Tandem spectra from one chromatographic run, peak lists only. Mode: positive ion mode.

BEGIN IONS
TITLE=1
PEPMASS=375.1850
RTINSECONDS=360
157.137 593
182.147 453
220.053 999
227.080 515
233.078 562
243.067 859
245.125 421
249.721 437
262.314 468
266.045 640
283.255 625
303.064 827
311.093 437
312.053 531
312.234 421
332.237 703
357.187 453
357.260 562
END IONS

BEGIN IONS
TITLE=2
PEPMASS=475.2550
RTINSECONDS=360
81.070 75
99.045 133
124.052 87
137.141 97
166.056 66
181.094 137
187.138 70
195.145 66
249.094 83
302.241 64
359.200 68
363.206 95
375.209 66
432.248 83
437.244 113
445.221 103
457.223 67
475.255 999
END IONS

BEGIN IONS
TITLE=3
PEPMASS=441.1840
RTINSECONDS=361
130.049 227
171.105 127
174.075 177
197.073 455
197.082 656
211.097 669
213.130 179
231.122 179
245.137 200
253.113 644
267.119 999
267.128 561
268.222 171
312.196 373
312.209 363
375.249 128
423.249 174
423.268 142
END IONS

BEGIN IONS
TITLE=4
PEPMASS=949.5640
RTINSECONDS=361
177.050 42
362.114 38
371.209 46
415.125 68
502.180 35
509.325 65
525.194 34
537.783 92
625.374 33
702.747 49
737.820 81
779.750 35
798.763 47
891.815 42
892.758 35
906.671 33
932.271 48
949.560 999
END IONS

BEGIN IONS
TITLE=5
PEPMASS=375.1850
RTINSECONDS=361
94.065 384
133.067 500
150.090 320
205.011 320
207.060 359
219.109 333
221.135 487
233.153 346
243.136 500
250.186 999
261.179 320
273.113 512
313.221 397
329.158 410
335.170 410
335.198 333
358.248 863
358.261 333
END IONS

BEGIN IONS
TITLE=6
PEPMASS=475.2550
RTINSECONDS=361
99.045 228
136.040 92
205.125 78
234.151 108
237.133 142
258.195 119
265.151 103
277.103 150
301.224 314
309.121 81
321.112 167
323.202 125
331.159 75
433.163 114
439.225 150
445.216 92
457.362 83
475.255 999
END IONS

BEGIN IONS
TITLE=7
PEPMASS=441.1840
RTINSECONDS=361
125.099 200
130.057 156
139.084 145
151.082 92
157.086 81
161.070 141
197.081 999
210.116 106
211.093 510
211.105 180
228.159 97
245.135 160
253.108 371
267.122 873
267.137 157
268.127 197
312.198 448
313.195 98
END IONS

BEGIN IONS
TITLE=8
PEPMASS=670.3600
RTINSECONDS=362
114.095 919
138.059 400
157.092 466
191.069 440
235.143 599
250.158 386
303.192 533
304.175 466
476.281 493
499.216 386
539.170 426
568.607 533
576.633 386
595.200 426
611.974 493
629.880 999
643.554 892
657.291 560
END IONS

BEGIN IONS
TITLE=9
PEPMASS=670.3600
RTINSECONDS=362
145.051 365
157.099 623
184.092 311
301.196 451
307.159 956
341.211 376
350.164 322
476.689 354
492.857 365
510.749 397
513.020 311
517.893 774
552.588 397
576.709 365
603.224 354
634.375 494
652.176 311
660.121 999
END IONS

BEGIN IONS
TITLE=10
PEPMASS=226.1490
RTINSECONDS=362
55.057 329
79.055 748
81.069 383
83.084 680
83.092 307
91.053 864
91.061 484
93.070 687
95.088 999
97.063 337
97.104 576
107.082 511
107.090 495
108.996 321
111.081 313
131.083 361
210.131 579
211.137 703
END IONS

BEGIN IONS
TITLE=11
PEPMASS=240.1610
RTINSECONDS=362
55.052 150
67.053 108
81.069 283
83.084 304
95.086 999
95.091 235
100.117 187
106.070 182
128.044 107
158.153 719
159.020 156
196.118 219
197.121 381
198.136 180
210.124 472
211.139 313
224.141 182
225.147 582
END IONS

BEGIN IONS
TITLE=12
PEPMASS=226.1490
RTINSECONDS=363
55.052 292
69.071 417
79.054 545
81.071 999
83.051 282
91.056 528
93.071 702
95.085 705
97.067 639
97.101 298
106.075 282
107.085 744
110.098 447
121.102 790
131.090 634
180.176 312
210.130 427
211.138 759
END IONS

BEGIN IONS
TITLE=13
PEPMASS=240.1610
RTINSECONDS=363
67.056 288
79.057 142
81.071 455
83.086 247
95.088 999
158.157 635
158.169 236
183.110 117
196.116 365
197.125 660
200.152 133
210.121 189
210.131 615
211.135 155
224.141 459
224.154 159
225.149 360
225.161 135
END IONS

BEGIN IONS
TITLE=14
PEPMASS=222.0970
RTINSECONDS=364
166.083 43
179.085 45
191.069 50
191.080 48
206.096 222
207.105 999
208.111 204
220.120 38
END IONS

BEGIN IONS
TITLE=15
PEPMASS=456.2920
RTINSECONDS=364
77.043 25
89.057 35
90.065 45
93.072 33
121.103 169
133.085 83
139.111 254
139.121 77
183.139 999
184.142 122
197.094 25
199.139 27
201.153 116
239.166 29
245.175 121
289.205 40
421.280 68
439.276 29
END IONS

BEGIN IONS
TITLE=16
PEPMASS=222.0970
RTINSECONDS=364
165.071 80
166.082 36
206.100 184
207.105 999
208.102 41
208.113 108
220.114 41
END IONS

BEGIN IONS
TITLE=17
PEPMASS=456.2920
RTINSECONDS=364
89.063 110
121.098 138
121.111 65
133.091 159
139.107 65
139.112 139
183.139 999
195.136 61
201.147 64
201.159 96
215.112 50
245.177 93
289.198 55
324.120 55
333.232 49
415.267 68
421.285 149
439.211 55
END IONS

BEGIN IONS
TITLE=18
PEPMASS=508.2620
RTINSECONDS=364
99.999 508
106.035 631
253.104 579
329.222 912
394.221 648
407.219 683
421.200 614
439.117 999
446.354 508
464.234 509
468.173 491
490.323 631
490.367 579
END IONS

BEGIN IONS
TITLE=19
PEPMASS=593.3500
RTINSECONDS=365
123.122 34
157.100 34
253.195 478
254.206 76
271.205 999
272.209 77
272.221 70
355.264 107
413.306 699
414.308 196
431.320 500
432.326 69
433.253 109
433.270 47
434.270 38
575.363 182
576.357 48
593.356 64
END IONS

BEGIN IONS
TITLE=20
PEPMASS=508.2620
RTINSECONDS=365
145.101 527
164.071 745
183.181 617
202.081 490
221.087 527
265.065 799
289.151 454
335.219 763
339.170 999
361.106 563
403.194 545
405.101 454
433.245 563
447.279 490
468.230 890
491.262 980
492.238 708
497.338 472
END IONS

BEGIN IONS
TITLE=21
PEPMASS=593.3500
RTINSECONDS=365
113.062 44
163.119 30
253.192 358
253.207 83
271.207 999
272.211 135
355.268 108
395.293 38
413.304 685
414.305 149
414.320 90
431.317 271
432.327 169
433.257 227
517.314 46
575.364 178
575.410 36
576.368 38
END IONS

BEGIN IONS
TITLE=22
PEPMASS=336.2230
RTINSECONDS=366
125.127 101
131.089 124
155.092 78
156.044 83
157.103 128
173.138 99
185.137 74
198.145 77
201.167 101
218.125 69
219.143 215
254.155 77
271.216 130
289.219 661
289.233 88
290.221 326
307.229 999
308.233 232
END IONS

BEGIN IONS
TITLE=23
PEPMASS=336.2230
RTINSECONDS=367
93.040 132
103.910 119
132.052 110
135.020 125
165.096 125
197.141 122
198.142 190
209.079 125
219.143 223
271.196 141
289.218 999
289.233 182
290.219 153
290.232 355
305.071 129
307.223 837
307.240 485
308.240 121
END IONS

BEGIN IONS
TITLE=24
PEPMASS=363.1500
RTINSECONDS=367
105.075 260
111.049 206
139.047 421
162.128 127
163.119 137
164.113 162
167.063 162
185.147 137
195.060 127
207.011 137
235.035 240
239.029 137
258.097 304
275.922 137
276.195 137
305.164 137
323.154 211
345.173 999
END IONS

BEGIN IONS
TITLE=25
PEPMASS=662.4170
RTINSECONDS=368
83.054 327
113.065 327
169.124 523
177.120 336
210.105 308
231.162 521
265.165 654
275.194 458
278.152 308
304.000 551
345.237 570
353.190 327
363.246 906
417.183 308
430.236 999
627.396 402
645.403 346
662.417 467
END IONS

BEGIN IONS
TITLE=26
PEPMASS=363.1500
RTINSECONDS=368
93.067 255
123.117 367
150.029 551
157.059 408
173.105 275
173.139 449
181.162 285
215.152 336
218.091 275
218.880 326
234.162 398
265.091 398
289.141 285
319.064 602
323.155 408
345.170 622
345.182 296
346.275 999
END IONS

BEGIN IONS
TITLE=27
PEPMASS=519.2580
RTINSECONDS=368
132.069 191
140.074 201
188.149 153
197.132 162
260.108 306
261.078 158
349.191 244
380.235 153
393.211 196
412.092 196
432.151 334
455.102 153
460.212 234
481.262 378
488.785 239
499.890 287
505.303 172
519.252 999
END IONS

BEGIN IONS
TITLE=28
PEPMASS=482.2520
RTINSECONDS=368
89.060 552
133.083 486
153.129 434
162.056 618
181.128 526
183.151 999
187.152 512
188.104 620
191.115 434
292.092 473
340.261 670
347.144 500
367.070 490
419.253 526
425.284 841
450.252 460
465.168 670
471.761 486
END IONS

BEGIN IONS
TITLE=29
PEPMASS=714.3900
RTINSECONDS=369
161.061 11
288.135 11
311.215 28
337.228 11
352.154 13
357.148 13
367.225 10
372.185 16
385.208 16
445.267 16
523.777 15
639.239 10
670.340 10
671.287 21
677.270 10
696.344 16
697.194 22
714.399 999
END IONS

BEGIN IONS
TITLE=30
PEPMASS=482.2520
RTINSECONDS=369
139.071 687
145.107 781
151.070 567
176.059 515
179.123 562
188.097 781
219.143 609
273.100 718
303.073 625
303.240 999
319.065 547
351.096 531
365.192 547
367.959 984
389.283 578
437.249 531
441.131 781
464.289 593
END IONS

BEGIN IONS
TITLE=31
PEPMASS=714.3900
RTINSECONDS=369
237.144 22
271.123 19
392.251 27
431.104 25
475.121 34
491.903 27
522.321 22
549.275 51
551.166 24
581.755 22
584.236 22
612.232 46
634.791 25
642.497 22
663.155 23
670.591 24
702.719 27
714.400 999
END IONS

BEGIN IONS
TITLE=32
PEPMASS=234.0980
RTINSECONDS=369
104.055 67
124.089 65
127.057 143
128.062 428
129.071 999
132.053 112
141.050 67
154.072 178
156.081 726
156.091 203
157.084 88
159.068 105
163.076 119
189.133 105
191.083 79
218.096 151
219.108 88
234.096 160
END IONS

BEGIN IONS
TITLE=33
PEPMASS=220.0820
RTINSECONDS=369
105.067 106
105.073 152
109.035 209
115.055 703
115.062 239
116.057 85
121.066 149
133.106 102
142.066 999
142.078 149
143.010 94
143.067 271
149.084 127
159.081 91
189.055 110
191.082 127
195.105 135
206.122 278
END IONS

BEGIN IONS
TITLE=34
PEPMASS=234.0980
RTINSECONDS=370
105.031 161
105.076 219
115.054 175
123.121 228
127.032 206
128.062 206
129.065 287
129.071 237
130.071 179
148.113 215
154.067 246
155.076 139
156.079 331
156.085 999
178.088 179
206.102 344
218.078 224
220.100 179
END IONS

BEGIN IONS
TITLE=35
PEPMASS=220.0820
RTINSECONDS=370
81.076 185
91.054 130
105.074 202
115.054 580
116.057 364
119.087 127
123.123 164
128.068 159
134.100 110
135.048 107
135.105 141
140.053 211
142.065 999
143.066 154
177.158 136
178.080 144
179.091 268
218.096 115
END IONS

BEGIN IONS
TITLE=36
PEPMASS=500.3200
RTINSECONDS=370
89.060 92
121.101 31
133.087 138
139.113 224
139.120 55
140.113 30
157.121 47
177.113 35
183.139 999
184.138 62
184.146 68
201.142 36
201.150 128
243.164 38
245.168 38
245.179 61
289.197 30
466.324 33
END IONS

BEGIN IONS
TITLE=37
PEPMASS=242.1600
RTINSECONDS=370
170.103 80
171.106 93
185.115 104
197.118 51
198.131 390
199.140 243
212.141 212
212.151 127
213.151 999
213.164 366
214.156 78
214.163 158
223.084 54
227.164 101
227.173 147
228.165 52
228.173 78
240.171 56
END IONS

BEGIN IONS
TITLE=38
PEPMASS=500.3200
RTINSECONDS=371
87.049 26
89.060 62
95.092 25
121.103 109
133.082 36
133.088 45
139.113 314
177.106 42
183.139 999
184.142 28
201.151 111
239.127 29
243.167 27
245.175 58
271.197 36
289.205 36
377.267 25
387.688 29
END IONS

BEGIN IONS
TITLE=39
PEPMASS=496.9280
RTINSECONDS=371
89.064 340
131.063 289
133.087 512
133.091 299
144.084 999
178.124 304
180.066 359
188.101 297
210.123 322
232.129 695
253.108 337
279.219 375
305.154 390
319.152 328
331.676 461
359.223 297
479.310 320
482.282 788
END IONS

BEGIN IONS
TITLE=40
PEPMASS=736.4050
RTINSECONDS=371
127.045 7
164.072 8
233.047 9
277.102 6
280.148 9
355.139 9
403.130 7
445.242 9
491.399 7
513.193 19
577.396 10
578.205 12
594.718 7
621.863 7
665.306 6
679.848 8
718.306 7
736.413 999
END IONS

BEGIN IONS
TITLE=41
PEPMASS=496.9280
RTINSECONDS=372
87.043 404
127.045 999
135.085 686
137.064 454
144.076 494
188.111 414
193.057 515
285.853 525
287.140 696
304.667 616
317.119 474
327.160 646
371.172 868
375.225 444
381.147 474
393.081 586
439.236 676
496.930 812
END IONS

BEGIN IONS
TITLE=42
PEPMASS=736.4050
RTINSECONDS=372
115.037 12
202.056 15
286.180 11
368.087 15
413.322 22
447.061 11
465.823 11
550.252 18
583.258 15
584.007 11
621.438 20
672.376 12
674.416 18
693.410 11
718.020 37
719.497 23
723.918 12
736.414 999
END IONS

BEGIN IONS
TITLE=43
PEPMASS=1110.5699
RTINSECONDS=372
134.060 54
134.068 65
152.079 61
296.113 122
428.166 76
485.324 82
590.211 284
590.390 115
608.391 110
636.390 192
654.399 999
655.399 253
655.429 109
786.465 93
948.504 267
949.503 160
949.529 74
1092.541 90
END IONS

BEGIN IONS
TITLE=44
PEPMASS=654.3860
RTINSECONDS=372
106.063 20
134.060 999
152.066 154
152.074 465
439.332 29
457.338 74
485.337 55
535.272 30
608.391 35
636.395 67
637.396 51
END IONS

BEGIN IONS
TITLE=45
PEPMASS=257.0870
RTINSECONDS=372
77.041 160
91.055 937
105.037 455
105.070 273
111.083 167
117.069 169
128.061 207
129.068 230
131.085 262
141.067 151
141.075 207
142.076 194
143.096 160
155.086 999
165.077 144
168.097 463
183.110 154
243.202 143
END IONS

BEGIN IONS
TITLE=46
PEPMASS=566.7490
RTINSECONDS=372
116.049 98
132.042 33
134.061 999
135.067 76
152.072 53
187.148 25
205.037 24
261.105 28
261.115 56
261.123 24
285.100 23
385.096 31
526.284 30
526.296 46
527.284 43
527.317 50
527.342 98
548.337 20
END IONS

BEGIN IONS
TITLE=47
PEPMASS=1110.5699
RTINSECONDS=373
134.062 64
152.066 56
152.080 61
485.317 50
590.209 162
590.231 92
590.389 67
636.392 126
637.395 54
654.404 999
655.374 123
655.404 280
948.511 363
949.502 208
1092.543 80
1093.584 66
END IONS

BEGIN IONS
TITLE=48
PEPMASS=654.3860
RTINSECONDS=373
134.061 999
135.059 30
136.042 23
152.072 652
223.173 23
457.336 84
485.324 42
590.391 52
636.380 49
636.411 38
637.393 58
END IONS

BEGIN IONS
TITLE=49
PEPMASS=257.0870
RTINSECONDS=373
91.055 999
105.035 572
105.074 332
111.078 171
115.053 256
117.069 164
117.076 155
128.064 364
129.069 313
141.071 229
141.080 166
143.085 275
155.088 756
167.088 213
168.094 261
183.111 159
183.121 173
193.100 227
END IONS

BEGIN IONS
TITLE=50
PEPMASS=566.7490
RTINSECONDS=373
106.066 40
116.051 85
117.052 39
134.062 999
135.062 110
152.073 109
175.076 44
261.113 262
330.195 38
341.286 71
415.179 67
450.314 38
455.303 40
467.314 54
470.252 50
506.290 46
508.288 84
527.339 365
END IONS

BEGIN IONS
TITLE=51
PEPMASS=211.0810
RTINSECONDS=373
105.032 202
115.058 366
141.067 351
141.078 515
153.066 300
153.075 268
155.083 298
155.090 302
156.092 210
165.071 200
167.087 652
168.095 484
178.081 999
181.063 697
181.075 321
193.098 219
193.107 336
196.086 361
END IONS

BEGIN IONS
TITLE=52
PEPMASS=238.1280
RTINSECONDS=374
180.083 999
181.084 111
181.094 61
182.098 85
194.096 78
194.109 44
195.108 36
196.108 39
222.129 109
223.135 426
224.137 70
END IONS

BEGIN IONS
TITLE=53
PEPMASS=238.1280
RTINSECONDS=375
81.074 52
180.081 999
181.088 197
182.101 98
194.095 105
194.108 66
195.106 114
208.114 68
222.129 256
223.138 530
224.137 57
END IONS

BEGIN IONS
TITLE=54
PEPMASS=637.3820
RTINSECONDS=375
91.055 23
105.055 89
133.056 50
134.062 253
138.055 52
151.065 898
152.073 999
153.081 80
227.078 25
287.079 34
288.098 29
289.087 23
319.099 32
424.318 23
467.288 32
483.308 22
594.203 24
620.319 27
END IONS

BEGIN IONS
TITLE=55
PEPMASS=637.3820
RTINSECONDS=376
104.050 48
133.053 42
134.059 108
134.065 137
135.070 41
151.063 825
152.071 999
153.071 65
153.089 45
176.036 49
193.013 40
242.065 35
369.189 46
417.179 51
475.723 49
482.114 44
620.266 38
628.680 42
END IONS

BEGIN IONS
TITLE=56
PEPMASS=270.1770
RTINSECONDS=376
79.053 98
81.074 26
82.064 33
83.087 162
91.056 26
97.099 25
100.111 126
100.119 67
107.086 181
108.090 42
124.113 999
125.095 159
125.104 38
135.086 67
142.122 75
152.107 707
153.105 28
224.201 38
END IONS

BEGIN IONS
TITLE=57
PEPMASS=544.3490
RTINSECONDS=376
89.057 43
89.062 115
121.103 105
133.086 239
139.113 207
139.121 55
157.122 37
177.114 84
183.139 999
184.145 83
199.136 31
201.142 39
201.154 145
245.177 100
245.187 36
289.200 59
509.325 33
509.340 93
END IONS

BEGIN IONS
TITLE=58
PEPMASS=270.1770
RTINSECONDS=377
55.055 27
79.055 115
79.065 26
82.066 26
83.086 80
97.103 149
98.098 41
100.112 187
107.087 227
124.113 999
125.091 36
125.098 126
135.079 42
142.124 60
152.109 819
153.091 23
153.115 46
224.210 30
END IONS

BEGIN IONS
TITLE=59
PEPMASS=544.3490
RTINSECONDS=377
89.061 114
89.067 34
133.086 181
133.098 51
135.127 29
139.112 199
157.122 37
177.120 54
183.139 999
184.145 45
201.153 245
245.169 63
245.184 109
289.191 31
289.216 62
465.329 32
476.148 32
509.341 98
END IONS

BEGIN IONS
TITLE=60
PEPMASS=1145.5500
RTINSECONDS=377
936.469 52
937.480 999
938.490 291
1083.732 56
1098.788 66
1115.525 55
1115.577 70
END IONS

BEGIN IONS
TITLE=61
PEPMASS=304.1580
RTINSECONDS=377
105.073 682
107.048 365
118.083 840
122.089 380
123.022 586
125.047 539
136.077 571
139.010 713
147.113 840
161.100 999
162.098 520
193.076 428
195.099 444
195.116 713
204.113 824
233.119 634
245.118 380
271.037 380
END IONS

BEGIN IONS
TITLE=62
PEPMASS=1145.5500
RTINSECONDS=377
692.817 70
937.482 999
938.484 310
1116.542 74
END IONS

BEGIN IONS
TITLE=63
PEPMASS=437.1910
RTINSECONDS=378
107.087 153
109.111 100
173.096 130
199.121 190
225.178 123
288.265 100
323.154 143
343.172 100
380.141 120
397.165 999
401.185 118
401.201 315
402.206 400
409.214 177
409.225 133
410.241 137
419.199 172
420.220 143
END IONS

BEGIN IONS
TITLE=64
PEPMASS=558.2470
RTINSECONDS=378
105.058 129
133.056 217
133.086 120
134.056 145
134.064 244
151.059 377
151.068 999
152.066 168
152.075 196
153.069 112
180.118 300
257.057 137
322.160 109
339.009 106
389.169 115
413.204 165
486.282 190
489.664 115
END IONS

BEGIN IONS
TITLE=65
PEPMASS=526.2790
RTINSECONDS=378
121.034 179
133.093 243
159.127 433
250.057 129
279.222 144
310.145 137
341.154 293
344.080 148
369.793 167
378.219 163
381.205 243
410.334 163
419.204 232
453.125 163
465.206 167
476.749 144
511.929 251
526.280 999
END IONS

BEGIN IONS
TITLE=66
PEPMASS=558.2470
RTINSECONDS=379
105.060 169
106.065 102
133.052 341
134.054 94
134.069 94
151.063 999
151.073 144
152.071 104
343.126 122
387.716 102
406.164 94
423.762 135
487.331 232
500.253 91
513.202 91
513.263 148
517.046 164
541.264 103
END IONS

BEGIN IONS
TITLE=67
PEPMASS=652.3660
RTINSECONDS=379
120.046 150
148.039 615
151.064 160
152.073 149
210.141 115
223.165 105
223.174 215
231.138 169
237.158 116
433.310 192
451.321 411
451.335 160
469.334 999
470.329 326
470.355 94
487.341 761
487.365 102
488.356 158
END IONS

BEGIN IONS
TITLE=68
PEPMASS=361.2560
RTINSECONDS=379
107.085 20
179.119 372
179.128 86
197.128 324
199.135 20
246.077 21
261.194 56
279.208 999
280.209 137
361.258 37
END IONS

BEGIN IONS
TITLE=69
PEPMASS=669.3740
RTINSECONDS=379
104.052 45
105.060 86
132.093 36
134.058 97
134.064 147
147.115 71
151.063 999
151.074 128
152.071 499
153.091 37
207.131 34
207.143 80
218.137 52
219.137 36
247.171 39
387.208 188
432.087 42
669.381 507
END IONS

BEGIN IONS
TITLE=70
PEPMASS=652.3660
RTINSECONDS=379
134.060 54
148.039 343
151.072 47
152.073 127
166.051 60
223.172 97
422.032 65
433.307 49
451.318 48
451.333 58
469.335 260
470.342 183
487.296 62
487.340 296
487.362 140
488.347 66
612.222 62
652.359 999
END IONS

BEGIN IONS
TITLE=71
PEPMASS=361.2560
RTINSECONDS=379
109.068 22
163.085 30
179.119 338
180.120 35
180.131 29
197.129 293
198.135 66
206.166 34
261.200 44
279.209 999
280.211 88
300.246 23
320.203 21
325.161 35
343.186 32
345.109 28
END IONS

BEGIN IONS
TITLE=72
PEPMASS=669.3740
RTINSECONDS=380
104.054 101
105.057 82
105.063 60
134.058 171
151.065 999
152.067 294
152.076 67
159.119 54
185.140 64
191.141 76
208.151 85
219.134 119
219.147 49
310.294 85
336.188 56
387.206 207
465.253 53
515.155 54
END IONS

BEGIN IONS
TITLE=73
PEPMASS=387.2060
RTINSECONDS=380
123.125 319
134.061 442
134.071 426
143.084 336
151.067 999
151.156 500
225.121 401
229.102 319
229.132 565
232.140 475
233.038 319
247.150 270
264.055 303
272.242 467
326.277 549
329.176 287
342.116 270
370.212 500
END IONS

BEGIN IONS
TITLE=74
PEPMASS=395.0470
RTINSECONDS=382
147.078 54
149.027 85
193.092 63
195.072 67
199.158 55
207.065 55
221.102 76
243.079 72
263.099 83
264.113 61
315.183 87
333.134 59
338.177 81
354.102 91
355.150 76
355.178 424
355.191 999
377.237 154
END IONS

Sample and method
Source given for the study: cover crops
Preparation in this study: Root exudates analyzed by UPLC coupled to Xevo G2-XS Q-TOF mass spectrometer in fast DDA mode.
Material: root exudate
Study: CoverCrop RootExudates LCMS/MS DDA
Keywords: cover crops
